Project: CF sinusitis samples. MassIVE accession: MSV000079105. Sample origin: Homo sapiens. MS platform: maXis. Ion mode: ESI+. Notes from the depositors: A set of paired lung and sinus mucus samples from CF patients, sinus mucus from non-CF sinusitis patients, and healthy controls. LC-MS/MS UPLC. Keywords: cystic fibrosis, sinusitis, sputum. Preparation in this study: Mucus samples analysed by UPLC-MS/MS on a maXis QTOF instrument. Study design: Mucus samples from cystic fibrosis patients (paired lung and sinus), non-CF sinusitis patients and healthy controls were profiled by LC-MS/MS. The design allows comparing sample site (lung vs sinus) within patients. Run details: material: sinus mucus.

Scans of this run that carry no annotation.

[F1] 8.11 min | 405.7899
mz,intensity
97.112,382
111.116,293
134.998,325
164.106,286
184.073,649
185.075,585
192.133,312
242.924,363
256.022,305
262.257,458
264.272,846
265.278,414
267.174,407
274.165,471
279.220,331
292.909,299
294.901,286
295.198,337
300.889,420
313.209,566
319.203,471
320.193,312
321.208,999
321.238,299
322.223,420
331.221,344
338.205,312
339.220,802
343.204,395
355.230,426
357.909,401
362.855,293
364.745,433
369.776,369
381.778,318
385.334,420

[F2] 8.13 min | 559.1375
mz,intensity
92.057,189
135.000,141
197.075,126
251.141,201
278.180,129
279.140,129
301.217,180
301.704,249
302.222,411
307.107,114
320.898,177
326.902,135
328.902,162
330.892,138
334.036,147
339.236,129
343.191,159
345.233,129
357.036,114
363.223,138
376.890,183
382.840,195
386.846,141
398.881,135
427.840,117
442.486,153
443.173,126
464.343,162
466.817,132
480.255,156
493.159,144
513.116,135
544.430,126
556.307,141
557.289,126
559.134,999

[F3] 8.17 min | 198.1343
mz,intensity
99.993,536
122.948,409
128.107,463
140.964,572
156.962,509
157.954,300
158.964,590
170.851,200
174.974,999
176.940,227
176.980,500
178.997,409

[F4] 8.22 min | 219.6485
mz,intensity
95.083,155
109.105,212
112.993,411
113.994,187
114.837,92
115.027,145
116.958,164
117.141,120
118.951,190
119.001,107
131.002,999
133.051,60
134.998,231
143.997,126
149.011,266
150.069,155
151.014,190
152.951,155
167.023,202

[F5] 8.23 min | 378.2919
mz,intensity
112.028,999
114.026,70
121.034,73
131.002,199
149.012,71
223.051,246
245.160,519
246.167,52
267.273,56
323.227,126
324.236,67
341.239,145
359.249,42
378.290,83

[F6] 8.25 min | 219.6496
mz,intensity
95.095,123
98.977,327
100.992,112
109.105,114
112.989,580
116.932,140
123.117,179
124.122,142
131.002,999
131.089,53
132.008,232
133.106,50
136.931,103
149.016,282
150.975,53
152.950,126
167.020,170

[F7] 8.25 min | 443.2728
mz,intensity
98.974,60
131.003,53
149.012,72
176.065,55
187.072,48
191.108,49
257.150,47
263.130,55
265.142,73
276.159,107
280.925,55
282.883,70
284.190,80
307.236,50
323.229,371
324.235,47
339.225,51
341.237,999
342.244,182
343.214,69
353.417,65
359.188,49
359.249,555
360.254,135
363.248,71
364.251,49
368.266,52
377.256,52
377.288,63
378.247,50
380.255,58
382.256,66
383.284,55
391.298,55
395.323,47
427.252,54

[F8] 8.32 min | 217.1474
mz,intensity
95.081,64
98.978,429
112.995,217
114.914,132
118.999,251
130.845,42
131.002,451
149.016,999
160.990,225
178.024,234

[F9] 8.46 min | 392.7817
mz,intensity
104.106,408
109.103,430
125.002,709
166.065,441
184.075,709
197.162,527
210.968,677
211.104,483
211.938,527
240.091,408
240.112,537
263.169,462
270.169,731
279.124,451
297.089,505
306.208,441
313.205,537
319.191,527
320.877,387
321.211,999
322.905,483
331.218,527
337.203,527
339.225,881
340.221,419
346.747,473
354.289,537
357.232,419
362.229,376
363.758,462
367.788,666
371.182,537
389.233,408
391.211,580
391.250,494
392.783,602

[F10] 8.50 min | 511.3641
mz,intensity
191.070,198
203.122,233
236.925,202
240.060,123
246.936,181
254.289,147
291.919,205
321.394,41
326.930,113
331.209,150
339.140,150
343.848,195
347.137,164
362.851,140
364.825,99
376.318,233
392.176,150
417.277,96
420.250,48
422.795,144
433.282,137
465.240,161
466.262,185
480.420,157
493.822,113
507.371,157
511.362,999

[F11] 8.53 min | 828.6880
mz,intensity
133.102,88
146.986,100
167.146,103
184.075,999
185.079,207
226.948,81
265.959,73
288.924,83
314.094,83
367.071,81
415.327,77
475.217,94
517.223,83
548.776,115
556.448,94
564.434,87
577.493,85
578.761,92
618.603,139
626.518,73
654.267,88
655.785,88
679.973,126
696.729,77
715.726,100
742.595,92
746.467,75
767.487,79
768.469,92
769.606,79
782.537,85
791.507,75
799.647,90
824.671,105
826.454,87
826.681,81

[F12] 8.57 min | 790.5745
mz,intensity
146.982,44
164.007,42
184.075,999
185.079,121
421.282,40
583.510,45
603.547,135
605.558,274
606.559,103
607.560,54
662.750,44
731.514,97
732.517,42
735.536,78
736.523,45
788.605,158
790.585,118

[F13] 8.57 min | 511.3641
mz,intensity
101.056,104
121.062,135
140.959,99
221.939,106
224.902,102
233.184,116
236.905,76
239.968,123
242.946,137
256.270,97
294.164,128
295.189,61
304.955,104
305.240,99
308.853,104
319.197,92
321.191,80
323.152,83
330.875,175
356.679,42
373.955,128
381.976,61
396.246,68
403.981,144
463.336,106
474.831,137
484.823,83
506.345,33
509.386,76
511.367,999

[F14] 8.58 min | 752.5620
mz,intensity
122.106,293
146.981,658
164.008,480
184.075,692
185.076,307
221.195,240
289.252,288
307.305,245
337.274,279
337.301,331
362.283,327
363.298,523
364.263,235
364.293,255
389.309,999
442.239,250
464.386,264
476.308,279
478.329,240
505.965,283
573.477,264
593.776,250
600.278,240
611.545,269
612.538,331
613.565,375
694.540,255
696.457,346
697.496,245
706.513,255
708.479,245
709.500,274
709.538,355
710.528,365
750.549,418
752.562,346

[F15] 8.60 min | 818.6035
mz,intensity
104.102,129
137.059,129
184.074,999
186.080,113
226.957,122
341.306,113
384.883,118
470.872,162
471.250,102
489.294,109
520.242,116
530.867,111
536.403,107
544.876,98
570.812,98
589.564,145
629.566,113
630.620,116
631.564,169
635.547,102
637.571,102
657.728,120
687.320,122
725.722,98
728.459,118
757.516,187
759.544,280
761.531,165
762.488,98
768.596,98
782.569,98
783.552,98
810.585,136
814.596,113
816.599,262
818.607,300

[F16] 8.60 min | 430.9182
mz,intensity
137.055,170
147.114,369
158.965,841
168.973,242
171.005,85
226.950,763
265.142,309
278.901,351
288.690,151
290.896,260
293.212,85
294.946,309
295.113,285
310.825,218
313.212,472
321.209,254
323.220,230
323.861,218
329.208,279
339.225,999
344.202,188
348.997,303
351.194,157
357.232,291
360.244,145
361.196,242
362.222,279
370.886,260
371.228,285
385.188,291
389.276,224
395.327,242
420.274,194
428.341,418

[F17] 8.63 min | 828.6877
mz,intensity
87.101,80
146.981,81
181.158,70
184.076,999
185.079,165
187.080,70
226.945,77
228.040,67
244.057,85
264.268,116
288.924,67
314.252,92
352.904,69
422.906,74
425.193,81
477.228,78
488.894,73
504.350,64
512.842,73
555.890,92
606.560,66
619.559,71
646.831,66
670.813,73
686.767,77
705.476,63
730.297,101
742.568,83
757.568,66
764.579,104
767.609,64
794.596,71
808.584,66
811.719,69
826.597,80
828.692,184

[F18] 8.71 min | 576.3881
mz,intensity
155.103,281
158.964,246
200.964,457
226.951,394
233.936,260
240.029,267
254.146,211
308.909,387
331.209,267
344.875,345
365.190,296
373.936,260
381.303,211
391.356,239
393.888,380
398.877,211
398.916,260
415.867,239
437.876,253
467.819,281
468.822,225
468.874,204
472.908,443
476.833,324
478.342,289
487.421,373
509.355,253
509.876,309
527.233,338
528.820,260
533.245,260
541.462,239
562.799,324
567.792,302
573.424,331
576.388,999

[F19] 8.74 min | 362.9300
mz,intensity
90.977,540
158.966,703
181.088,663
203.179,489
226.950,612
230.064,999
265.962,459
278.894,449
293.137,571
296.911,347
300.889,561
301.186,408
302.901,999
303.161,377
305.216,489
357.939,224
358.938,224
361.132,316
361.185,520
361.374,571

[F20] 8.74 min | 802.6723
mz,intensity
146.985,194
163.999,165
184.074,999
185.081,140
195.177,159
219.134,213
323.875,232
336.916,156
469.141,130
505.356,140
586.302,258
597.355,130
621.453,146
650.622,134
652.624,143
680.772,181
708.757,146
714.933,153
736.549,137
743.599,165
746.472,134
747.497,134
751.538,194
754.509,159
755.548,150
765.559,175
766.594,143
768.598,156
785.567,178
788.738,130
791.608,140
793.726,156
798.662,162
799.643,134
800.653,235
802.674,150

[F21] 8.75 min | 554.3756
mz,intensity
140.961,323
166.096,566
178.109,360
197.125,478
200.951,309
226.963,118
265.966,353
284.304,360
285.921,433
288.924,272
298.195,176
350.888,713
351.899,176
357.157,169
358.305,338
370.883,287
388.841,389
398.841,250
421.258,272
434.846,419
438.922,397
453.823,389
466.881,301
478.812,492
488.401,316
495.269,367
506.843,279
510.379,257
512.833,507
537.445,272
547.862,220
548.202,140
551.380,198
551.646,220
552.353,250
554.376,999

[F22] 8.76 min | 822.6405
mz,intensity
67.917,127
146.982,324
184.076,999
185.077,206
262.056,159
263.059,136
265.181,217
493.817,148
504.345,142
545.429,113
620.614,168
631.660,122
640.625,177
649.521,122
672.438,214
679.511,159
683.132,122
696.471,156
707.502,188
711.526,127
751.587,125
754.536,200
754.545,136
756.536,162
757.601,116
760.531,156
761.563,153
763.548,119
765.592,162
807.641,125
818.613,188
819.580,180
819.633,151
820.616,177
820.697,119
822.629,391

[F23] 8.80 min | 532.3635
mz,intensity
158.960,246
200.955,258
226.954,142
244.975,266
255.127,142
262.930,187
265.148,187
285.137,79
302.894,191
312.881,158
328.249,146
329.245,125
330.271,179
330.904,171
358.840,208
362.275,183
397.227,196
398.885,191
410.983,67
418.497,179
445.825,250
447.840,137
463.207,212
465.205,117
466.291,175
472.393,179
491.264,204
527.192,121
529.355,162
529.442,191
530.258,166
530.427,179
532.364,999

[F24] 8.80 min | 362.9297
mz,intensity
132.962,277
158.966,999
161.119,184
226.958,377
227.128,200
232.058,354
250.936,484
282.873,392
285.285,238
296.291,46
300.212,254
300.886,261
301.897,208
307.075,484
342.233,331
361.158,292
361.253,131

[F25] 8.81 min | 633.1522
mz,intensity
103.073,318
145.024,187
147.099,275
216.921,196
223.091,275
226.955,873
227.128,51
255.923,219
282.917,201
319.186,187
321.216,177
329.243,999
330.249,261
358.859,201
385.035,140
431.185,187
434.858,126
437.035,154
457.290,187
458.827,233
465.854,154
467.384,145
519.262,210
557.477,257
562.837,154
567.792,154
572.434,145
588.424,126
624.438,98
631.409,313
631.470,173
633.149,439

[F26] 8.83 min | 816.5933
mz,intensity
62.062,70
125.000,57
128.033,69
146.996,56
184.076,999
185.078,81
200.952,55
208.004,101
340.303,62
342.318,57
379.913,81
392.779,80
393.292,62
404.929,80
465.227,62
477.411,70
493.362,54
529.021,63
555.332,59
606.447,66
611.548,112
612.530,52
615.163,63
629.539,53
631.525,57
671.143,55
721.130,53
757.516,173
758.519,97
768.596,52
795.692,52
813.546,107
814.477,54
814.649,56
814.691,57
816.591,166

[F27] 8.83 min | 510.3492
mz,intensity
135.005,125
150.127,138
177.115,135
184.071,184
193.086,112
200.952,161
226.963,148
240.915,171
241.113,171
241.140,151
256.108,148
265.152,95
294.154,217
305.926,240
322.269,191
329.251,92
341.233,164
359.247,148
378.803,151
381.303,131
392.219,131
394.848,135
439.335,171
445.220,168
454.226,135
469.340,233
481.180,99
494.879,164
504.506,92
507.344,161
507.407,128
508.295,125
508.524,122
510.356,999

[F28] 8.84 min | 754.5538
mz,intensity
107.088,196
120.967,275
124.997,192
141.169,219
146.987,422
164.011,226
177.165,219
184.075,999
185.063,189
280.285,211
289.161,249
289.303,196
297.258,260
329.270,204
337.272,283
340.285,230
346.925,219
364.293,320
367.338,200
389.313,249
391.313,238
438.280,189
446.279,196
450.818,249
492.363,204
505.875,192
551.544,189
571.467,305
611.542,298
614.566,196
614.605,189
695.475,392
697.461,343
698.477,215
698.514,411
711.374,226

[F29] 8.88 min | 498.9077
mz,intensity
158.967,999
159.034,140
159.092,140
160.990,367
172.115,397
203.108,500
226.960,911
227.005,213
238.115,543
245.069,485
278.014,323
319.282,44
332.227,309
338.847,345
340.887,345
354.113,257
429.125,404
450.506,316
462.496,242
466.331,316
490.360,235
496.816,521

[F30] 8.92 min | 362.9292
mz,intensity
90.979,418
158.964,867
184.073,511
226.945,449
228.952,348
268.291,434
298.020,201
300.893,999
320.190,356
345.237,248
358.881,217
360.244,449
361.211,325

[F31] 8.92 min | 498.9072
mz,intensity
129.986,356
140.065,363
158.963,965
160.970,349
176.980,329
182.957,274
226.953,999
282.880,280
300.882,233
309.192,390
338.847,445
340.215,205
341.222,246
354.203,178
372.867,226
402.857,349
412.841,308
415.287,233
421.295,363
430.111,219
443.278,280
482.259,294
496.337,390
497.202,280
497.273,219

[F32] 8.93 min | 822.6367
mz,intensity
184.075,999
208.067,86
235.036,117
446.905,105
469.029,90
514.922,134
534.860,101
544.309,84
552.839,92
568.233,101
574.841,100
582.775,136
615.577,84
628.253,96
635.547,121
640.333,82
640.756,86
668.758,101
684.678,119
688.723,82
689.184,84
695.474,136
697.466,78
713.401,82
728.808,78
734.509,94
753.618,92
756.566,115
759.514,96
759.562,100
763.559,105
765.564,101
765.691,84
819.638,161
820.653,130
822.640,159

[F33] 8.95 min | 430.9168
mz,intensity
90.977,204
158.964,999
159.969,100
165.980,292
166.984,224
199.016,120
214.991,192
226.952,336
246.920,200
288.697,136
300.878,104
313.216,192
319.204,132
322.870,44
337.142,204
345.145,172
357.236,272
364.137,96
385.195,112
388.291,144
429.232,208
429.277,164
429.318,224

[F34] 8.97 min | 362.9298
mz,intensity
158.967,999
159.969,202
168.934,170
193.083,346
226.945,353
229.024,281
266.937,274
293.270,255
300.893,281
301.172,183
360.361,104
361.157,300
361.169,209
361.178,261

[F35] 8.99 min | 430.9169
mz,intensity
90.976,303
109.108,580
154.994,366
158.964,803
159.972,357
160.022,170
160.971,562
161.982,357
202.960,508
203.190,437
206.929,161
226.953,999
300.889,357
302.860,357
309.276,473
311.208,357
311.303,170
311.352,731
312.297,401
312.843,98
321.237,321
323.864,330
337.219,357
339.786,125
340.230,366
344.199,518
347.745,392
360.251,116
389.202,446
390.849,98
391.112,473
429.328,357

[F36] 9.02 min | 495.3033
mz,intensity
158.964,416
172.113,394
178.920,190
220.947,306
226.951,438
230.022,109
238.948,321
242.943,109
253.107,321
288.917,139
292.085,335
309.122,416
314.090,343
319.342,241
321.141,284
323.195,343
334.160,474
336.872,328
337.208,430
362.866,343
364.684,467
379.250,270
381.183,445
402.861,95
403.221,423
403.337,153
468.542,73
478.494,109
495.308,999

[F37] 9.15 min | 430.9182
mz,intensity
90.981,209
137.173,84
158.965,999
164.938,241
167.090,241
189.141,288
226.956,199
229.856,152
239.127,188
293.137,136
302.877,330
311.285,209
321.216,141
339.223,293
343.199,309
361.207,267
371.185,298
423.168,141
428.313,230
429.319,230

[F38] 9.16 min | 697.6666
mz,intensity
135.007,441
157.117,458
158.964,358
184.073,674
185.082,358
200.950,541
218.922,291
223.094,558
226.956,741
260.117,375
270.968,283
288.924,358
323.159,516
336.916,325
355.290,483
360.326,999
361.326,466
362.938,366
364.187,408
366.903,291
393.237,375
396.388,391
438.518,341
447.911,283
480.826,300
494.994,425
510.843,283
534.869,300
548.407,325
566.782,466
577.517,300
614.452,341
632.756,333
641.481,275
694.314,316
695.536,366

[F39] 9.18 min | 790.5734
mz,intensity
164.009,41
177.207,52
184.075,999
185.075,155
186.080,43
226.955,73
263.947,49
418.884,41
419.291,48
587.545,43
603.541,138
604.543,42
605.553,261
606.552,147
607.544,68
625.527,42
641.290,43
731.497,57
732.511,72
735.548,107
779.537,41
786.616,75
787.606,56
788.614,97
790.562,84

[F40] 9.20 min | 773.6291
mz,intensity
184.075,999
185.075,128
226.954,105
362.930,62
430.905,45
770.599,62
773.634,59
